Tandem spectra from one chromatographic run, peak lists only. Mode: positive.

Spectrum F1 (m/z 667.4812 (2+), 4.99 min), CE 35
133.0860 [100%]
173.4594 [35%]
177.1124 [55%]
199.1256 [15%]
221.1386 [21%]
265.1645 [9%]
283.1756 [9%]
313.3112 [11%]
357.3372 [9%]
658.9665 [9%]
659.4708 [10%]
828.5177 [7%]
1008.7395 [11%]
1141.8251 [8%]

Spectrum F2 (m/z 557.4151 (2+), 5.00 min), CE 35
117.0910 [15%]
133.0860 [100%]
134.0895 [11%]
147.3423 [8%]
147.3513 [18%]
147.3610 [14%]
173.4564 [33%]
173.4655 [13%]
177.1123 [49%]
221.1386 [20%]
283.1758 [10%]
373.2346 [13%]
653.4109 [10%]
921.6952 [10%]

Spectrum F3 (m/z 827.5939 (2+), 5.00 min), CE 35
168.2796 [5%]
173.4577 [60%]
184.0735 [33%]
311.5007 [6%]
457.4880 [6%]
545.3468 [6%]
650.5659 [6%]
655.4952 [9%]
827.5991 [100%]
834.1970 [6%]
857.4753 [6%]
950.6752 [6%]
1628.9789 [7%]
1637.6663 [6%]

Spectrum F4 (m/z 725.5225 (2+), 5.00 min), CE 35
133.0860 [100%]
173.4573 [41%]
173.4666 [9%]
177.1123 [42%]
221.1387 [34%]
265.1654 [9%]
309.1908 [13%]
341.3422 [17%]
385.3689 [17%]
717.5141 [12%]
725.5254 [17%]
916.5704 [8%]
992.7498 [9%]
1124.8302 [9%]

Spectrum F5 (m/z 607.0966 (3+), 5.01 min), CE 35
147.3510 [24%]
147.3604 [44%]
147.3700 [23%]
173.4561 [68%]
173.4655 [23%]
177.1123 [100%]
221.1387 [70%]
243.1519 [21%]
265.1651 [18%]
283.1763 [28%]
341.3417 [22%]
385.3695 [25%]
1168.8510 [43%]
1169.8582 [27%]

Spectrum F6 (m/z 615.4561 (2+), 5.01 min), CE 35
133.0860 [4%]
173.4607 [11%]
335.2200 [8%]
617.4758 [100%]

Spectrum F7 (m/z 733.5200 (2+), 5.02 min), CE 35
133.0860 [100%]
163.7949 [17%]
173.4537 [53%]
173.4640 [91%]
177.1124 [49%]
221.1382 [22%]
222.1409 [13%]
278.9054 [13%]
313.3098 [14%]
358.3432 [16%]
495.4938 [14%]
726.0103 [16%]
735.0265 [22%]
741.2327 [15%]

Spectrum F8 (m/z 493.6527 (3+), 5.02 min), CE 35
133.0860 [46%]
173.4557 [100%]
173.4652 [52%]
177.1124 [29%]
199.1257 [14%]
221.1399 [18%]
252.1996 [10%]
288.9225 [11%]
408.1608 [10%]
418.8282 [11%]
448.3513 [13%]
470.4783 [12%]
504.3427 [11%]
1015.9724 [11%]

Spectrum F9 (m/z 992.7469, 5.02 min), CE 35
107.0858 [53%]
109.1012 [47%]
126.1432 [50%]
129.8267 [49%]
133.0861 [100%]
151.0786 [66%]
209.9356 [65%]
216.9068 [61%]
539.5403 [66%]

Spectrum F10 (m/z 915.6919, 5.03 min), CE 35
118.0661 [11%]
130.0153 [11%]
150.1089 [11%]
258.8192 [15%]
335.2645 [18%]
423.3209 [16%]
478.4696 [15%]
915.6842 [100%]

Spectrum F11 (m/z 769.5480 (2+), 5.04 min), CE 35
133.0861 [89%]
173.4590 [100%]
177.1124 [53%]
199.1255 [25%]
221.1386 [28%]
229.6512 [15%]
385.3698 [13%]
761.5397 [12%]
769.5501 [26%]
799.8839 [11%]
872.5449 [13%]
960.6038 [12%]
1080.8027 [11%]
1469.0498 [11%]

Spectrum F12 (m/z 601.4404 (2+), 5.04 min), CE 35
117.0912 [8%]
133.0860 [53%]
173.4602 [100%]
177.1123 [27%]
221.1386 [14%]
247.2919 [8%]
311.7784 [8%]
447.4987 [9%]
466.2522 [8%]
584.4760 [8%]
848.7391 [9%]
883.0047 [9%]
976.1572 [9%]
1004.8792 [10%]

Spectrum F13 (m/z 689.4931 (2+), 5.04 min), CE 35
133.0860 [67%]
134.0895 [17%]
173.4606 [100%]
177.1125 [32%]
178.1156 [15%]
199.1251 [8%]
221.1383 [19%]
221.6406 [12%]
384.8463 [9%]
532.3580 [8%]
795.3726 [8%]
1054.1689 [8%]
1142.8219 [9%]
1264.3890 [8%]

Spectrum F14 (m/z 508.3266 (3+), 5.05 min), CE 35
133.0860 [64%]
155.0996 [14%]
173.4611 [100%]
177.1125 [36%]
199.1252 [14%]
221.1388 [14%]
324.6854 [10%]
390.0227 [10%]
445.3692 [19%]
491.4321 [75%]
1093.6620 [11%]
1142.1327 [10%]
1272.4342 [11%]
1493.0669 [11%]

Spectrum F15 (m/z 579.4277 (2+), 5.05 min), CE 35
117.0910 [13%]
133.0860 [100%]
134.0894 [9%]
173.4588 [58%]
177.1124 [57%]
178.1157 [12%]
221.1391 [20%]
265.1652 [10%]
283.1756 [13%]
785.4941 [10%]
833.6389 [10%]
921.6887 [12%]
965.7232 [11%]
967.4102 [9%]

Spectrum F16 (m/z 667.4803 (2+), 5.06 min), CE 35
131.0703 [8%]
133.0860 [100%]
134.0893 [12%]
173.4606 [65%]
177.1123 [41%]
199.1257 [12%]
221.1388 [26%]
221.6407 [13%]
283.1760 [15%]
309.1917 [9%]
313.3114 [11%]
357.3376 [8%]
659.4665 [12%]
1097.7970 [11%]

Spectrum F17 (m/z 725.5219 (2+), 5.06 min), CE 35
133.0860 [100%]
134.0896 [21%]
173.4596 [71%]
177.1123 [52%]
199.2198 [8%]
207.6387 [10%]
221.1384 [23%]
283.1748 [9%]
341.3420 [10%]
718.5139 [8%]
1126.8267 [12%]
1214.8829 [10%]
1258.9027 [12%]
1305.5847 [9%]

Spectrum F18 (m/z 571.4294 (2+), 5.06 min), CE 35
133.0860 [100%]
134.0894 [22%]
147.3515 [27%]
147.3622 [30%]
147.3708 [13%]
147.3822 [13%]
173.4569 [62%]
177.1123 [53%]
221.1378 [13%]
353.2171 [14%]
390.8154 [21%]
555.4390 [28%]
573.4432 [23%]
994.7562 [18%]

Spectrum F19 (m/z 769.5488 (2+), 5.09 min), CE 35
133.0860 [100%]
173.4564 [45%]
173.4659 [13%]
177.1123 [46%]
199.1255 [12%]
221.1387 [20%]
229.6517 [9%]
341.3423 [15%]
353.2176 [10%]
385.3694 [13%]
761.0331 [9%]
761.5358 [19%]
769.5492 [26%]
1257.9054 [10%]

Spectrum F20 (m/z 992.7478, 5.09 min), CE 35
98.0742 [19%]
118.8399 [21%]
133.0859 [100%]
139.0630 [20%]
177.1124 [69%]
289.0277 [27%]
537.1874 [32%]
780.8937 [29%]
805.5034 [36%]
935.8224 [29%]
984.7987 [35%]

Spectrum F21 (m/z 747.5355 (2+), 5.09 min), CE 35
133.0859 [90%]
173.4591 [100%]
177.1122 [38%]
178.1162 [7%]
199.1257 [13%]
221.1386 [17%]
273.7195 [7%]
283.1759 [8%]
309.1906 [9%]
341.3416 [12%]
373.4922 [7%]
385.3685 [10%]
441.4439 [7%]
1189.1395 [7%]

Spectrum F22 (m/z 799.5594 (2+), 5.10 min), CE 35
133.0860 [79%]
173.4596 [100%]
177.1124 [43%]
221.1387 [26%]
313.3107 [21%]
353.2189 [16%]
357.3376 [14%]
711.4783 [13%]
791.0432 [9%]
799.5685 [76%]
889.2255 [9%]
929.7515 [9%]
1136.7172 [10%]
1360.9407 [14%]

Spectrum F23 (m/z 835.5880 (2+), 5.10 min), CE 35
173.4614 [100%]
177.1123 [24%]
221.1385 [16%]
223.7583 [8%]
293.2123 [11%]
392.0407 [9%]
421.9444 [9%]
449.7632 [9%]
495.8813 [9%]
722.6736 [9%]
827.5790 [9%]
940.8732 [10%]
1166.5157 [10%]
1394.9291 [9%]

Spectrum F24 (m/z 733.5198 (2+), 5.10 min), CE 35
131.0704 [10%]
133.0860 [94%]
134.0895 [20%]
173.4578 [100%]
177.1123 [51%]
178.1156 [14%]
199.1260 [9%]
221.1386 [30%]
248.8320 [9%]
309.1913 [12%]
593.9305 [10%]
1141.8239 [10%]
1274.9008 [10%]
1338.5214 [9%]

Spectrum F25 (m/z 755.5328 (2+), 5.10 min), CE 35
133.0860 [100%]
147.3568 [19%]
147.3668 [9%]
173.4599 [47%]
177.1124 [45%]
178.1157 [9%]
221.1390 [14%]
221.6409 [9%]
313.3113 [11%]
465.3213 [9%]
547.4766 [9%]
657.4998 [8%]
703.5529 [8%]
747.5202 [11%]

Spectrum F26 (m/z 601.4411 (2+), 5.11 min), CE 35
117.0911 [12%]
133.0860 [100%]
134.0894 [11%]
173.4618 [68%]
177.1123 [43%]
199.1254 [21%]
221.1386 [28%]
283.1752 [11%]
313.3110 [10%]
357.3378 [12%]
472.7906 [10%]
593.4285 [10%]
921.6891 [13%]
965.7231 [13%]

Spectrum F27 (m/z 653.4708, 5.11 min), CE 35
89.0597 [11%]
91.9693 [4%]
133.0859 [8%]
259.1689 [5%]
317.2097 [5%]
380.4243 [4%]
449.5083 [5%]
561.3801 [3%]
653.4764 [100%]

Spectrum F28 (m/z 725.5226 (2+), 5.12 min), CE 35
133.0860 [100%]
173.4550 [22%]
173.4644 [23%]
177.1124 [50%]
199.1259 [14%]
221.1386 [25%]
309.1913 [10%]
341.3432 [11%]
717.0085 [12%]
717.5093 [15%]
725.5231 [12%]
916.5658 [10%]
960.5930 [10%]
1124.8246 [10%]

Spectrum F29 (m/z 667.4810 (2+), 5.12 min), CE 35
131.0704 [9%]
133.0860 [100%]
173.4589 [68%]
177.1122 [45%]
221.1386 [26%]
243.1518 [12%]
353.2189 [9%]
357.3378 [12%]
397.2439 [11%]
667.4817 [10%]
784.4879 [9%]
1008.7429 [11%]
1096.7917 [12%]
1140.8210 [10%]

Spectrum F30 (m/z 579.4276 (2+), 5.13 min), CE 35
117.0912 [14%]
133.0861 [100%]
134.0893 [18%]
155.0994 [12%]
173.4536 [15%]
173.4627 [50%]
175.0966 [11%]
177.1125 [43%]
199.1251 [8%]
221.1387 [17%]
283.1755 [10%]
313.3109 [9%]
740.4600 [10%]
877.6702 [11%]

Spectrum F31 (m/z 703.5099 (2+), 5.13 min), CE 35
133.0861 [100%]
173.4538 [18%]
173.4632 [45%]
175.0966 [9%]
177.1124 [46%]
199.1258 [21%]
221.1387 [29%]
283.1754 [7%]
309.1915 [10%]
341.3426 [16%]
688.8016 [5%]
694.9961 [6%]
916.5709 [8%]
1212.8788 [6%]

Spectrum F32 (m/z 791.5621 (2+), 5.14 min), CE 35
133.0860 [100%]
155.0997 [9%]
173.4595 [86%]
177.1123 [47%]
199.1251 [10%]
207.6385 [8%]
221.1385 [30%]
309.1906 [8%]
341.3429 [18%]
547.3336 [9%]
774.5657 [12%]
783.5502 [9%]
1272.7106 [8%]
1345.9572 [10%]

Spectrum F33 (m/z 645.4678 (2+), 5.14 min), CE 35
117.0911 [9%]
133.0860 [100%]
173.4609 [82%]
177.1123 [56%]
199.1257 [10%]
221.1385 [20%]
283.1757 [12%]
353.2183 [11%]
357.3389 [12%]
636.9555 [11%]
637.4543 [13%]
828.5192 [11%]
1008.7424 [10%]
1096.7900 [10%]

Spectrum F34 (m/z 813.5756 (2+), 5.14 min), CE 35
173.4622 [96%]
177.1124 [95%]
199.1257 [23%]
221.1387 [59%]
283.1751 [16%]
309.1909 [20%]
341.3423 [27%]
353.2186 [21%]
385.3684 [16%]
813.5806 [100%]
1092.6710 [17%]
1168.8497 [15%]
1180.7280 [17%]
1257.9025 [16%]

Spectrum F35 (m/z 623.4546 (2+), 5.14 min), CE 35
117.0911 [21%]
133.0860 [100%]
147.3569 [21%]
147.3666 [11%]
173.4574 [46%]
177.1124 [62%]
199.1260 [13%]
221.1387 [25%]
277.2167 [14%]
278.2202 [11%]
295.2265 [12%]
296.2301 [11%]
357.3370 [15%]
784.4861 [12%]

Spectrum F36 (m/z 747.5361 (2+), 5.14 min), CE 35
131.0703 [11%]
133.0860 [100%]
173.4599 [63%]
175.0964 [9%]
177.1124 [49%]
199.1256 [16%]
221.1387 [23%]
341.3422 [18%]
353.2183 [12%]
681.9958 [9%]
739.5221 [14%]
872.5458 [11%]
960.5952 [9%]
1004.6214 [10%]

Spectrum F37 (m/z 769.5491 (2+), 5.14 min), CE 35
133.0860 [100%]
173.4585 [55%]
177.1124 [56%]
199.1252 [9%]
221.1386 [25%]
341.3424 [14%]
353.2173 [10%]
385.3695 [10%]
397.2444 [8%]
761.5360 [9%]
769.5511 [17%]
916.5737 [8%]
960.5977 [9%]
1004.6276 [8%]

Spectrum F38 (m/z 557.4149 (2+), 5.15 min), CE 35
117.0910 [12%]
133.0860 [100%]
134.0894 [14%]
173.4571 [97%]
173.4665 [18%]
177.1122 [51%]
178.1157 [10%]
199.1259 [10%]
221.1388 [22%]
265.1649 [12%]
373.2347 [13%]
635.3817 [12%]
724.4418 [10%]
741.4713 [9%]

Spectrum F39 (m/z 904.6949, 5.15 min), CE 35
96.0730 [17%]
97.9741 [16%]
133.0861 [100%]
133.0913 [25%]
136.0451 [18%]
177.1123 [58%]
195.0147 [26%]
283.1748 [24%]
380.1835 [30%]
692.2189 [26%]
745.3892 [29%]
888.6730 [55%]

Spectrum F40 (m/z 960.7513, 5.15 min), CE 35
124.8316 [67%]
350.1805 [91%]
565.8051 [88%]
565.9630 [96%]
953.2018 [100%]

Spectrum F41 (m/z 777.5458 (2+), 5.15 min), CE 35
133.0860 [27%]
166.9611 [7%]
172.1329 [6%]
173.4595 [100%]
177.1122 [13%]
184.0734 [10%]
221.1380 [12%]
223.5964 [7%]
273.6778 [9%]
286.5998 [7%]
298.5827 [7%]
733.5862 [11%]
1146.3271 [7%]
1237.9854 [9%]

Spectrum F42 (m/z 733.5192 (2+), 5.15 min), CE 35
131.0704 [10%]
133.0860 [50%]
173.4561 [100%]
173.4657 [36%]
176.8173 [9%]
177.1124 [20%]
182.1786 [9%]
221.1381 [11%]
221.8354 [9%]
289.2913 [9%]
313.3113 [13%]
504.4261 [10%]
756.9379 [10%]
939.4921 [10%]

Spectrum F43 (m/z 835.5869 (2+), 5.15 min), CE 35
140.7606 [5%]
173.4574 [100%]
177.1121 [11%]
183.3561 [6%]
348.6167 [7%]
356.7258 [6%]
415.8524 [7%]
485.2314 [6%]
494.5574 [7%]
669.4487 [6%]
1174.0845 [7%]
1436.7269 [9%]
1602.1837 [7%]

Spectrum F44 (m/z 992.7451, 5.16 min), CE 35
133.0860 [100%]
177.1127 [73%]
215.9936 [32%]
275.1486 [30%]
467.1453 [34%]
528.1595 [32%]
558.3589 [33%]
639.7346 [34%]
752.9440 [41%]
976.7175 [66%]

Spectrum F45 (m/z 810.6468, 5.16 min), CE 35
95.0857 [51%]
111.0221 [59%]
158.1069 [66%]
167.8334 [71%]
227.1290 [80%]
260.2963 [74%]
329.9435 [90%]
330.0538 [100%]
332.9406 [91%]
355.9562 [89%]
367.9010 [84%]
390.0098 [82%]
392.2993 [91%]
491.3344 [80%]

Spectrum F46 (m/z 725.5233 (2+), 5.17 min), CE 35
133.0861 [86%]
173.4580 [100%]
173.4670 [19%]
177.1124 [44%]
199.1254 [17%]
221.1385 [19%]
243.1519 [13%]
265.1654 [12%]
341.3434 [19%]
380.3230 [10%]
717.0104 [11%]
815.6567 [9%]
872.5483 [16%]
1124.8149 [10%]

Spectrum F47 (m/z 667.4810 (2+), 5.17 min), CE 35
133.0860 [100%]
173.4602 [70%]
177.1124 [48%]
199.1255 [15%]
221.1386 [30%]
221.6404 [8%]
243.1517 [9%]
251.6651 [9%]
309.1919 [8%]
357.3369 [9%]
667.4830 [10%]
872.5433 [7%]
1096.7894 [10%]
1097.8011 [8%]

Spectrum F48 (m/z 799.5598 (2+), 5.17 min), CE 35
133.0861 [75%]
173.4550 [44%]
173.4647 [39%]
177.1124 [46%]
184.0742 [10%]
199.1264 [7%]
221.1390 [22%]
313.3107 [13%]
353.2181 [9%]
357.3369 [10%]
711.4820 [19%]
791.5464 [8%]
799.5674 [100%]
1048.6442 [10%]

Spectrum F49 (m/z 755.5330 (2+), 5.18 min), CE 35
133.0860 [100%]
147.3450 [13%]
147.3559 [25%]
147.3663 [16%]
173.4546 [24%]
173.4641 [29%]
177.1123 [44%]
221.1387 [31%]
229.6519 [14%]
265.1647 [11%]
313.3104 [16%]
543.4150 [11%]
656.5001 [15%]
1004.6257 [13%]

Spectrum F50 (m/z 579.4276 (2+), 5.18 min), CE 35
117.0911 [13%]
133.0860 [100%]
173.4539 [25%]
173.4634 [56%]
177.1124 [49%]
199.1253 [22%]
221.1387 [26%]
265.1645 [10%]
283.1755 [15%]
357.3363 [9%]
443.9843 [11%]
740.4648 [10%]
921.6876 [10%]
1126.1238 [9%]

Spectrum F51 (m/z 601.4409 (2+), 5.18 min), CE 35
133.0860 [100%]
147.0228 [15%]
173.4541 [56%]
173.4637 [82%]
177.1125 [38%]
202.8397 [15%]
221.1389 [18%]
357.3374 [17%]
360.9635 [18%]
417.2609 [21%]
495.7996 [18%]
829.5117 [19%]
891.1838 [16%]
1004.2224 [16%]

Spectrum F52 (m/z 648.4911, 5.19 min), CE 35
83.1064 [43%]
87.0440 [45%]
89.0599 [100%]
189.9515 [49%]
326.3733 [46%]
509.0041 [45%]
637.3105 [49%]
648.4939 [44%]

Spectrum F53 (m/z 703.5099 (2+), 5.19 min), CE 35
133.0860 [100%]
173.4539 [15%]
173.4634 [35%]
177.1124 [54%]
199.1254 [20%]
221.1388 [25%]
243.1519 [11%]
341.3429 [15%]
353.2177 [10%]
385.3697 [11%]
694.9972 [12%]
703.5155 [12%]
1124.8228 [12%]
1125.8296 [11%]

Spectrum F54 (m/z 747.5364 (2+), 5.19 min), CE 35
133.0861 [100%]
147.3578 [19%]
173.4552 [19%]
173.4644 [15%]
175.0966 [11%]
177.1124 [65%]
221.1388 [28%]
341.3429 [12%]
353.2175 [14%]
385.3686 [10%]
730.5438 [16%]
739.0207 [10%]
916.5737 [10%]
988.6123 [9%]

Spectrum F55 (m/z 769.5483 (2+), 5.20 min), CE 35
131.0706 [8%]
133.0860 [100%]
173.4544 [30%]
173.4644 [35%]
177.1124 [59%]
199.1260 [10%]
221.1388 [33%]
309.1917 [12%]
341.3423 [16%]
385.3692 [13%]
761.5345 [12%]
769.5455 [14%]
1048.6434 [9%]
1256.9044 [14%]

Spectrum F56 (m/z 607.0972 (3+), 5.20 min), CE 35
147.3502 [25%]
147.3596 [38%]
147.3701 [23%]
173.4622 [74%]
177.1124 [100%]
199.1255 [33%]
221.1388 [56%]
283.1758 [19%]
353.2173 [16%]
544.5084 [28%]
562.5182 [41%]
589.4826 [36%]
1168.8478 [32%]
1169.8615 [18%]

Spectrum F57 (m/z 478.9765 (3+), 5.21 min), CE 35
133.0861 [64%]
147.3377 [22%]
147.3471 [33%]
147.3576 [52%]
147.3674 [22%]
147.3771 [28%]
173.4566 [100%]
173.4657 [24%]
177.1128 [34%]
265.4867 [21%]
442.0629 [22%]
929.8708 [19%]
1301.2062 [19%]
1404.7216 [21%]

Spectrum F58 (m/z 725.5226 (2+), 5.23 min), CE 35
131.0706 [12%]
133.0861 [100%]
173.4546 [25%]
173.4642 [27%]
177.1124 [47%]
199.1257 [10%]
221.1387 [28%]
309.1906 [11%]
341.3429 [14%]
385.3690 [17%]
717.0085 [10%]
725.5222 [15%]
960.6001 [11%]
1213.8737 [11%]

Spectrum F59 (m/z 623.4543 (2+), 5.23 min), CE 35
117.0911 [12%]
133.0861 [100%]
173.4581 [69%]
177.1124 [49%]
199.1254 [16%]
221.1386 [27%]
243.1523 [15%]
277.2169 [51%]
278.2202 [31%]
295.2272 [18%]
296.2302 [14%]
357.3366 [11%]
623.4578 [11%]
920.6869 [12%]

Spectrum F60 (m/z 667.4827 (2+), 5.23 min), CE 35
133.0861 [100%]
173.4534 [24%]
173.4631 [60%]
177.1124 [65%]
199.1257 [11%]
221.1387 [27%]
309.1907 [10%]
313.3106 [18%]
357.3383 [17%]
667.4799 [13%]
784.4869 [11%]
828.5214 [12%]
1052.7681 [10%]
1097.7971 [10%]

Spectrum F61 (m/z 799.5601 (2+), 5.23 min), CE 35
133.0861 [61%]
173.4597 [62%]
177.1125 [32%]
184.0738 [23%]
221.1385 [12%]
229.6516 [7%]
283.1754 [10%]
312.8489 [7%]
313.3098 [8%]
401.5477 [7%]
711.4810 [19%]
781.5590 [12%]
799.5683 [100%]
1272.9010 [12%]

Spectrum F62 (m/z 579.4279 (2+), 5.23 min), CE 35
117.0911 [14%]
133.0860 [100%]
155.0992 [10%]
173.4539 [17%]
173.4631 [49%]
177.1123 [64%]
199.1258 [20%]
221.1387 [32%]
229.6523 [10%]
313.3098 [13%]
357.3369 [11%]
450.2751 [11%]
740.4636 [10%]
964.7183 [10%]

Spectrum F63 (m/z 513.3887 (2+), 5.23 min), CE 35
133.0861 [100%]
147.3578 [15%]
173.4591 [35%]
177.1124 [46%]
199.1254 [13%]
221.1387 [15%]
318.7932 [20%]
327.2018 [24%]
328.2054 [26%]
384.2376 [15%]
408.7894 [14%]
426.7994 [13%]
496.3975 [13%]
547.3337 [15%]

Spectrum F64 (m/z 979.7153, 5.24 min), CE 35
143.9443 [26%]
193.2450 [26%]
253.1471 [31%]
293.2118 [82%]
355.3557 [30%]
418.1126 [31%]
456.3701 [27%]
540.3144 [53%]
558.3248 [100%]
631.4929 [35%]
632.4977 [39%]
661.6891 [30%]
844.3090 [38%]
911.9623 [30%]

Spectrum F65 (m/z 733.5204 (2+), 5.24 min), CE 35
133.0860 [100%]
134.0894 [21%]
147.3505 [28%]
147.3592 [31%]
147.3711 [21%]
173.4555 [62%]
173.4646 [34%]
177.1124 [52%]
184.0738 [52%]
231.1707 [22%]
476.4322 [20%]
526.1361 [16%]
735.5546 [42%]
1103.5566 [21%]

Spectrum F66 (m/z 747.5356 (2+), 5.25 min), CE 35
133.0861 [100%]
147.3434 [10%]
147.3537 [20%]
147.3629 [14%]
147.3732 [10%]
173.4574 [47%]
177.1124 [50%]
199.1253 [13%]
221.1386 [25%]
243.1519 [9%]
341.3421 [16%]
739.5212 [12%]
747.5399 [21%]
960.6018 [10%]

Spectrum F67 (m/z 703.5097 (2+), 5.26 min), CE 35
131.0703 [10%]
133.0861 [100%]
173.4595 [68%]
177.1125 [39%]
221.1387 [27%]
341.3427 [20%]
385.3695 [12%]
686.5129 [9%]
694.9927 [11%]
695.4963 [15%]
916.5678 [10%]
1124.8275 [10%]
1168.8499 [17%]
1213.8802 [10%]

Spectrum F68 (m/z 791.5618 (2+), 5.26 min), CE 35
133.0860 [100%]
173.4549 [48%]
173.4646 [40%]
177.1124 [44%]
221.1387 [29%]
265.1648 [9%]
341.3417 [9%]
353.2163 [9%]
397.2429 [8%]
774.5676 [10%]
1180.7332 [8%]
1181.7382 [9%]
1212.8827 [10%]
1326.5348 [8%]

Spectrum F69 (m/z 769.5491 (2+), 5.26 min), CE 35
133.0861 [100%]
161.1178 [8%]
173.4593 [98%]
177.1124 [52%]
199.1260 [9%]
221.1388 [26%]
229.6517 [9%]
341.3421 [15%]
385.3701 [11%]
397.2451 [10%]
769.5512 [24%]
1212.8763 [12%]
1301.9283 [9%]
1344.9552 [11%]

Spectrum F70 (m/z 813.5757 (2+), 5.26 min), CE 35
147.3394 [18%]
147.3500 [23%]
147.3595 [43%]
147.3694 [17%]
173.4588 [100%]
177.1125 [48%]
199.1255 [25%]
221.1382 [29%]
311.5764 [16%]
385.3696 [17%]
475.0042 [15%]
813.5872 [34%]
916.5630 [15%]
1520.5780 [18%]

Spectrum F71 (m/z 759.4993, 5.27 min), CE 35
89.0599 [16%]
198.1274 [13%]
198.9682 [20%]
227.0794 [13%]
292.0235 [14%]
336.1331 [17%]
356.2633 [18%]
384.3358 [20%]
412.9252 [14%]
416.1893 [25%]
444.2203 [20%]
507.3149 [16%]
624.4064 [19%]
759.4987 [100%]

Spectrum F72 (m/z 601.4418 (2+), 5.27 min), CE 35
117.0911 [13%]
133.0861 [100%]
134.0895 [17%]
173.4536 [23%]
173.4630 [69%]
177.1124 [45%]
178.1157 [11%]
199.1257 [9%]
221.1387 [16%]
243.1518 [10%]
313.3111 [13%]
965.7169 [12%]
1009.7487 [10%]
1053.7677 [9%]

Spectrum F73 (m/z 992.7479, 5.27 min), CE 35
117.0912 [33%]
133.0860 [100%]
154.1560 [42%]
177.1123 [83%]
284.7141 [51%]
284.7342 [43%]
332.1859 [48%]
571.9721 [60%]
672.6040 [51%]
933.3406 [69%]
976.7212 [80%]

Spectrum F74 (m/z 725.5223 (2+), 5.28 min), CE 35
133.0861 [79%]
134.0895 [13%]
173.4528 [24%]
173.4625 [100%]
177.1124 [38%]
221.1389 [10%]
311.1917 [10%]
322.2342 [13%]
341.3430 [12%]
804.7739 [11%]
878.7000 [11%]
910.9245 [12%]
1027.8638 [11%]
1114.3789 [12%]

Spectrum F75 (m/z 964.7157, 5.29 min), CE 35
109.9150 [21%]
111.8898 [25%]
133.0860 [100%]
173.1108 [30%]
177.1126 [39%]
190.1248 [28%]
192.1770 [32%]
256.8849 [33%]
300.2489 [32%]
316.9787 [35%]
332.1192 [39%]
748.5598 [38%]
752.6221 [38%]
889.6568 [39%]

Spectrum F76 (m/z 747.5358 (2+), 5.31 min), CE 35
133.0860 [100%]
134.0895 [12%]
147.3456 [11%]
147.3559 [26%]
147.3654 [14%]
147.3759 [12%]
173.4591 [58%]
177.1124 [37%]
199.1256 [11%]
221.1388 [14%]
731.5485 [11%]
749.0361 [11%]
749.5403 [32%]
1347.9657 [11%]

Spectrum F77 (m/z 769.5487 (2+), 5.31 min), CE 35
133.0861 [70%]
173.4557 [100%]
173.4653 [49%]
177.1121 [24%]
221.1385 [17%]
301.1818 [11%]
435.4074 [11%]
520.5532 [13%]
704.7346 [11%]
769.5551 [16%]
876.9723 [12%]
946.3259 [12%]
1223.8342 [13%]
1280.3234 [13%]

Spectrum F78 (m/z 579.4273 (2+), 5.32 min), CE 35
124.3732 [12%]
133.0860 [86%]
173.4556 [100%]
173.4650 [57%]
177.1126 [31%]
221.1387 [24%]
259.2269 [12%]
262.0332 [12%]
283.8772 [14%]
353.2169 [18%]
486.4780 [13%]
679.4042 [14%]
685.8213 [12%]
740.4653 [14%]

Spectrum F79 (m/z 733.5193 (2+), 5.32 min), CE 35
133.0861 [96%]
134.0898 [14%]
168.8563 [14%]
170.1967 [15%]
173.4554 [100%]
173.4650 [60%]
177.1122 [19%]
192.2346 [17%]
221.2141 [14%]
245.2350 [14%]
565.9857 [15%]
689.2830 [18%]
707.8670 [15%]
1456.3245 [17%]

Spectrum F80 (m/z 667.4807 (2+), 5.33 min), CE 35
133.0861 [100%]
173.4606 [55%]
175.0969 [9%]
177.1124 [60%]
199.1256 [14%]
221.1389 [25%]
251.6650 [10%]
313.3113 [13%]
357.3369 [11%]
658.9667 [14%]
659.4662 [11%]
828.5128 [10%]
916.5737 [9%]
1008.7358 [10%]

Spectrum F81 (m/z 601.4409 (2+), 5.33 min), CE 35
117.0911 [17%]
133.0860 [100%]
134.0896 [10%]
147.3525 [12%]
147.3627 [16%]
173.4566 [31%]
177.1124 [48%]
199.1255 [14%]
199.6277 [11%]
221.1386 [16%]
313.3108 [11%]
357.3370 [13%]
741.4676 [9%]
965.7227 [11%]

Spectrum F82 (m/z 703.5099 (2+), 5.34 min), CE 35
131.0706 [9%]
133.0861 [100%]
147.3549 [13%]
173.4583 [30%]
177.1124 [44%]
184.0737 [25%]
199.1256 [13%]
221.1389 [21%]
265.1648 [9%]
341.3432 [13%]
385.3694 [11%]
703.5098 [11%]
872.5427 [11%]
1124.8264 [12%]

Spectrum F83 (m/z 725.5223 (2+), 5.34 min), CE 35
131.0704 [9%]
133.0861 [100%]
173.4584 [87%]
175.0967 [15%]
177.1123 [57%]
199.1255 [10%]
221.1390 [13%]
248.1283 [7%]
251.6654 [10%]
341.3421 [13%]
385.3696 [10%]
471.2899 [8%]
473.7019 [8%]
725.5237 [14%]

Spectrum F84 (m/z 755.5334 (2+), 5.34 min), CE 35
133.0860 [100%]
134.0894 [10%]
173.4583 [64%]
175.0972 [9%]
177.1124 [38%]
221.1388 [25%]
357.3360 [8%]
383.3328 [11%]
465.3220 [10%]
547.4757 [9%]
703.5492 [11%]
748.0275 [10%]
1229.8777 [11%]
1273.9059 [9%]

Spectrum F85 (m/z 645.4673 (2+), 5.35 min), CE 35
117.0912 [14%]
133.0861 [100%]
134.0892 [16%]
173.4566 [64%]
173.4657 [15%]
177.1123 [37%]
199.1259 [16%]
199.6268 [10%]
221.1388 [35%]
221.6402 [9%]
313.3106 [11%]
353.2191 [9%]
917.5728 [12%]
1278.7599 [10%]

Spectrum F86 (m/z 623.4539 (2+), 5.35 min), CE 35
117.0912 [13%]
133.0860 [84%]
134.0894 [13%]
147.3589 [13%]
173.4546 [12%]
173.4639 [15%]
177.1124 [41%]
199.1255 [10%]
221.1386 [20%]
279.2320 [12%]
311.2585 [19%]
313.3104 [11%]
339.2902 [11%]
589.4834 [100%]

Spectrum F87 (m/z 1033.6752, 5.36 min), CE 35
114.9553 [36%]
133.0857 [80%]
361.8355 [52%]
361.8665 [76%]
450.3742 [52%]
684.4780 [88%]
695.5566 [57%]
1005.6844 [100%]

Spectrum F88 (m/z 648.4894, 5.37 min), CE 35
89.0597 [12%]
158.1754 [6%]
222.1460 [6%]
312.3730 [7%]
374.7030 [7%]
559.3974 [16%]
560.4010 [100%]
630.4801 [22%]
648.4891 [53%]

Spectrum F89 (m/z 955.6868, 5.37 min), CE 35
145.0696 [5%]
221.0921 [5%]
249.2633 [5%]
292.7558 [5%]
294.9556 [5%]
363.9935 [5%]
511.7864 [7%]
588.6780 [6%]
718.6605 [6%]
772.8457 [7%]
777.9279 [7%]
792.4058 [6%]
867.5934 [8%]
955.6837 [100%]

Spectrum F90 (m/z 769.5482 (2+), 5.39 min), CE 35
133.0860 [100%]
147.3559 [19%]
147.3655 [9%]
173.4594 [37%]
177.1123 [51%]
199.1259 [13%]
221.1386 [28%]
243.1513 [10%]
341.3424 [17%]
385.3688 [13%]
543.4143 [11%]
656.4988 [22%]
916.5603 [10%]
1004.6240 [11%]

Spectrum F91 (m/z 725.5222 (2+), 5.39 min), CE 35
133.0860 [100%]
173.4598 [47%]
177.1123 [50%]
199.1258 [10%]
221.1386 [30%]
341.3428 [17%]
385.3692 [10%]
397.2439 [9%]
717.5085 [9%]
725.5275 [18%]
828.5175 [10%]
1080.7948 [10%]
1124.8248 [9%]
1300.9276 [8%]

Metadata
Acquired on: Obitrap ID-X Tribrid
Method: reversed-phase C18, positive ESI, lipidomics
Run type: pooled QC
Run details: material: Bone
Data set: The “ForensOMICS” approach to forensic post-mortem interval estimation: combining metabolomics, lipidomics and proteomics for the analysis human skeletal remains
